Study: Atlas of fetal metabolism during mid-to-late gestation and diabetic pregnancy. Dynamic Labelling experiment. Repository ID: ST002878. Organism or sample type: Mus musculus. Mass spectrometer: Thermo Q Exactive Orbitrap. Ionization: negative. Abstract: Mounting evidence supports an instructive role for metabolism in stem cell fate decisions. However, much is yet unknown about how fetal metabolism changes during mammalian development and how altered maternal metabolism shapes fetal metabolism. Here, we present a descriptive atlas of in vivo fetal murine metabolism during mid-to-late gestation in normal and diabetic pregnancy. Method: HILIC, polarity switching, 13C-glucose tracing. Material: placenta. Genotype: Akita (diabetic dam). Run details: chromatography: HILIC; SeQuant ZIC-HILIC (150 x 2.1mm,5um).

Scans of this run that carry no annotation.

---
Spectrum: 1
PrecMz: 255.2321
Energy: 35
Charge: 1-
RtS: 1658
MZ: [166.0528,255.2320]
intensity: [0.022,1.000]

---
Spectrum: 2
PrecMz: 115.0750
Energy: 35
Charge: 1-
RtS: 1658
MZ: [59.0123,59.9842,71.0122,71.0487,72.9641,99.9243,115.0748]
intensity: [0.037,0.042,0.271,0.223,0.032,0.184,1.000]

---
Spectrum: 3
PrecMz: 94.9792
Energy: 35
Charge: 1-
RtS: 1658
MZ: [76.9685,94.9791]
intensity: [1.000,0.836]

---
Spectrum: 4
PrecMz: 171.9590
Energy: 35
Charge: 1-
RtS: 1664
MZ: [65.9946,125.1062,154.9457]
intensity: [0.366,0.135,1.000]

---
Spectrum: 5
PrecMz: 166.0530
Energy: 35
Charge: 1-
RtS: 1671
MZ: [68.9942,79.9558,80.9637,166.0529]
intensity: [0.010,0.375,0.028,1.000]

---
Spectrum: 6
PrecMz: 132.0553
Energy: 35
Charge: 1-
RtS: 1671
MZ: [65.0132,91.0286,106.0395,107.0235,113.0374,115.9192,116.9193,126.9873]
intensity: [0.043,0.058,0.050,0.029,0.031,1.000,0.071,0.027]

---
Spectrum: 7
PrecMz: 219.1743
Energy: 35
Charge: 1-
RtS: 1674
MZ: [70.0517,82.9073,219.1741]
intensity: [0.007,0.010,1.000]

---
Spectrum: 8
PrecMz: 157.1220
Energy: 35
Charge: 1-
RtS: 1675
MZ: [65.0129,73.1038,95.0485,113.0590,113.0959,115.0288,130.0390,134.9718,157.1218]
intensity: [0.017,0.013,0.014,0.059,0.019,0.016,0.022,0.034,1.000]

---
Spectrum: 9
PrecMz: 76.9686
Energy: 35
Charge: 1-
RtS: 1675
MZ: [59.9658,76.9685]
intensity: [0.007,1.000]

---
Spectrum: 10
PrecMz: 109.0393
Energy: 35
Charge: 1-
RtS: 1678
MZ: [51.8716,56.4356,61.1890,82.9823]
intensity: [0.859,0.747,1.000,0.881]

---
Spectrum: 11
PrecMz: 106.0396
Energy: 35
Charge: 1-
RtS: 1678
MZ: [64.0178,65.0130,68.9579,106.0395]
intensity: [0.075,0.153,0.009,1.000]
